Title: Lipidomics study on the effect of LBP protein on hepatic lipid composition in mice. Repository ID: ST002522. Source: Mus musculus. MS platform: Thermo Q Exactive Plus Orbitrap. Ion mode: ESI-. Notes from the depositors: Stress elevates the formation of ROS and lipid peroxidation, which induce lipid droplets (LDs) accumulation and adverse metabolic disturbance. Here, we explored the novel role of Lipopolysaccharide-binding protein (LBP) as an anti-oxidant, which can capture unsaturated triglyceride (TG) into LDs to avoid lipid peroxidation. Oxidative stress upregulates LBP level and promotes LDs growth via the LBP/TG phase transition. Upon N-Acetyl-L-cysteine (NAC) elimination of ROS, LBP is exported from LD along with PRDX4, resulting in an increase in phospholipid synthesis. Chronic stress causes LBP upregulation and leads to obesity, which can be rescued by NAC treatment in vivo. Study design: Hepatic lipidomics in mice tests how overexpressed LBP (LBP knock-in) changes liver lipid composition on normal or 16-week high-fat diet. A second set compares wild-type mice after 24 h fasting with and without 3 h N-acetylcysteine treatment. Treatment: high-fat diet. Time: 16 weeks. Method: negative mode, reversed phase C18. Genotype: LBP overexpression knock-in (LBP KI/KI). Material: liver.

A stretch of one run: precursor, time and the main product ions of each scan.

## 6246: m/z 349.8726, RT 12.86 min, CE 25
126.9031|10, 179.9443|1, 265.1455|4, 349.8723|100

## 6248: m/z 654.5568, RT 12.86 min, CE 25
85.0648|100, 112.9845|83, 143.0671|74, 150.1787|85

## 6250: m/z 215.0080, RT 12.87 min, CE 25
214.9689|1, 215.0079|100, 215.0468|1, 215.0575|1

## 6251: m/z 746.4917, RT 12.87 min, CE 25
126.9032|100, 700.4779|1

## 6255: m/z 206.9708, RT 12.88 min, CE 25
115.9010|1, 118.9912|16, 121.0278|5, 127.9515|1, 139.0007|4, 161.0439|3, 162.9810|100, 163.1115|2, 164.8936|6, 206.9710|45

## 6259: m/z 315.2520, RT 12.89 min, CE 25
87.0928|2, 112.9837|4, 126.9029|2, 168.0253|2, 178.8966|3, 178.9574|4, 246.8830|3, 246.9428|7, 315.2515|100

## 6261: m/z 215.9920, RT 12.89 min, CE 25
144.0071|2, 215.9918|100

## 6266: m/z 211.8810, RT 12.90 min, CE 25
126.9031|100, 211.8806|23

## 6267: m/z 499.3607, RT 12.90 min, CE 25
85.8760|7, 87.9732|8, 92.9260|7, 97.0633|8, 125.0952|100, 126.9025|10, 158.9765|16, 187.0958|48, 226.9633|11, 243.1218|51, 250.8938|10, 255.2310|94, 261.1328|54, 294.8860|33, 304.9119|9, 499.3655|48

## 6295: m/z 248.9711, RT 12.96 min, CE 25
112.9838|100, 126.9027|1, 136.9082|3, 180.9107|9, 180.9712|1, 248.9713|90

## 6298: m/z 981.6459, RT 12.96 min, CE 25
112.9837|100, 168.0404|4, 180.9710|11, 771.9356|4, 785.6501|21, 909.2488|5

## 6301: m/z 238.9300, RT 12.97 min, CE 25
96.9582|4, 102.9550|100, 112.9840|8, 126.9032|20, 139.0732|3, 151.1111|3, 170.8811|3, 171.0095|4, 195.0997|3, 195.1369|8, 223.0266|4

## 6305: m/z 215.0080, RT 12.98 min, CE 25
215.0078|100, 215.0469|1, 215.0569|1, 215.1266|1

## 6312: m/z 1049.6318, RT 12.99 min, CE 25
89.0036|4, 112.9838|100, 158.1486|3, 180.9706|7, 196.2503|3, 248.9584|9, 310.1378|4, 410.3186|5, 689.4633|4, 1043.7441|4

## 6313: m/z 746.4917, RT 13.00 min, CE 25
126.9031|100, 134.0592|5, 228.7548|10, 340.8391|5, 697.2812|5, 700.4763|21

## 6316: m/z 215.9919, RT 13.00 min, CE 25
144.0073|2, 215.9916|100

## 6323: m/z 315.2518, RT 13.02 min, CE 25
97.0823|2, 112.9839|4, 144.8809|2, 178.8957|2, 178.9538|5, 229.8744|2, 246.8816|3, 246.9434|3, 297.2425|2, 315.2517|100

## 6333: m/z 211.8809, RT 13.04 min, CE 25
110.9325|1, 126.9032|100, 211.8807|22

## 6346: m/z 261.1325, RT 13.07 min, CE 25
125.0954|45, 126.9029|33, 187.0957|100, 214.9233|8, 229.8029|6, 232.9976|4, 261.1328|56

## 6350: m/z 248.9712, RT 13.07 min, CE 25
112.9838|100, 136.9083|3, 180.9106|8, 180.9714|2, 248.9714|86

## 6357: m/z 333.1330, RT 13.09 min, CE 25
87.8754|3, 98.0441|3, 112.9837|24, 148.9577|3, 174.9540|5, 196.8835|12, 220.8811|4, 264.8692|6, 265.1461|100

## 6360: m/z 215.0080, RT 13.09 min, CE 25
214.9581|1, 215.0079|100, 215.0557|1, 215.1269|1

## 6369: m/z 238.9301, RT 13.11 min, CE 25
102.9550|100, 112.9837|7, 126.9027|18, 151.1111|3, 170.8813|4, 185.0393|3, 195.1018|4, 195.1371|7, 223.0261|22

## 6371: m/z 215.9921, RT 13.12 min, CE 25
144.0070|3, 215.9916|100

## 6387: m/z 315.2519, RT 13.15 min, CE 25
112.9839|6, 122.9794|2, 126.9029|2, 178.8966|2, 178.9575|3, 227.2261|6, 246.8838|3, 246.9430|6, 287.2195|2, 315.2517|100

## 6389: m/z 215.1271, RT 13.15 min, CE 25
214.9593|1, 214.9688|1, 215.0078|100, 215.0466|1, 215.0573|1

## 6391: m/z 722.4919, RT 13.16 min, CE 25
125.9906|4, 126.9032|100, 195.9291|4, 483.9484|4, 601.1951|4

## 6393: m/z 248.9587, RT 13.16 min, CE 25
112.9838|100, 136.9082|3, 180.9108|9, 180.9716|2

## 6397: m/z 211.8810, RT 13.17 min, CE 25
126.9032|100, 211.8808|21

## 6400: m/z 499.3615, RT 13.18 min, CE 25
125.0953|87, 126.9029|11, 158.9768|31, 164.9248|8, 178.9329|8, 187.0954|62, 226.9233|30, 226.9647|28, 243.1217|42, 255.2309|100, 261.1317|54, 294.8840|31, 482.6958|8, 499.3610|51

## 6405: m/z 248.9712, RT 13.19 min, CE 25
112.9838|100, 136.9083|2, 180.8969|1, 180.9111|8, 180.9713|2, 248.9713|79

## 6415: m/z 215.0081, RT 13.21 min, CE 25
214.9589|1, 215.0079|100, 215.0467|1, 215.0574|1, 215.1267|1

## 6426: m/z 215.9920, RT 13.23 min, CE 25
144.0071|2, 215.9920|100

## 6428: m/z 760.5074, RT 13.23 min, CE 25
80.0536|1, 111.0038|1, 126.9032|100, 454.6613|1, 516.4794|1, 752.7405|1

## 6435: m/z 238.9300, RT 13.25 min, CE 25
102.9551|100, 110.9324|3, 112.9840|7, 126.9034|14, 151.1106|2, 170.8824|4, 171.0085|3, 171.8369|2, 195.1370|9, 213.1376|2, 223.0262|3

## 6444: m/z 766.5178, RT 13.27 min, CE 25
98.2645|1, 110.3900|1, 126.9032|100, 151.2512|1, 204.7554|1, 218.4374|1, 338.7464|1

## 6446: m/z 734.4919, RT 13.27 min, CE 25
126.9032|100, 168.0299|1, 229.1206|2, 337.0833|2, 467.0196|2

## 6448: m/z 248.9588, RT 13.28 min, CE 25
112.9838|100, 136.9079|3, 180.9110|9, 180.9711|1

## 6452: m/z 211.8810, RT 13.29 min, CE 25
126.9032|100, 184.0417|2, 211.8809|23

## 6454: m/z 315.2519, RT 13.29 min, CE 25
110.9268|2, 112.9838|6, 161.1720|2, 178.8962|3, 178.9552|3, 227.8720|2, 227.8950|4, 246.8848|3, 246.9424|6, 287.2197|4, 288.2641|2, 290.1750|2, 308.0095|2, 315.2518|100

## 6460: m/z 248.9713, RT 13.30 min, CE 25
112.9838|100, 136.9078|3, 180.9111|8, 180.9716|1, 248.9714|78

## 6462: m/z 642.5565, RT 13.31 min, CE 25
144.8982|96, 195.7958|90, 288.0851|97, 349.6653|93, 385.1719|100

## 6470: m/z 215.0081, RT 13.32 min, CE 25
214.9584|1, 215.0078|100

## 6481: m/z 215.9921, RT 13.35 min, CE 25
144.0072|2, 215.9915|100

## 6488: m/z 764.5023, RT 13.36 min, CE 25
108.1463|3, 112.9843|4, 126.9032|100, 150.1588|3, 408.4839|3

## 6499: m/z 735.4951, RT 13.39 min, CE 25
110.9294|13, 112.9839|21, 126.9033|100, 148.1962|12, 157.1665|11, 174.9539|20, 190.9266|30, 192.8456|10, 242.9415|24, 326.9021|13, 349.7518|12, 394.8284|12, 394.8900|25, 620.6085|10, 664.4415|12, 724.2003|11

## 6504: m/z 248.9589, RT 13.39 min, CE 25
112.9838|100, 136.9081|3, 180.9108|8, 180.9712|2, 226.9152|1

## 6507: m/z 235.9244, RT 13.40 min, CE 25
87.9235|26, 93.2399|10, 101.3123|9, 103.1988|9, 103.9183|100, 104.9265|11, 106.9420|10, 123.9447|19, 126.9327|10, 132.2923|9, 136.5936|11, 146.9367|23, 152.8360|9, 165.8218|9, 168.0254|76, 190.9265|41, 229.2835|21, 235.9265|15

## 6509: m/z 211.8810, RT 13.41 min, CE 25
126.9032|100, 211.8809|23

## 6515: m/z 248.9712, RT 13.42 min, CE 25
112.9838|100, 136.9081|3, 180.8964|1, 180.9107|6, 180.9709|2, 248.9713|83

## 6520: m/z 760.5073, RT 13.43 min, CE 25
110.9442|3, 112.9841|3, 126.9032|100, 168.0585|3, 196.2075|3
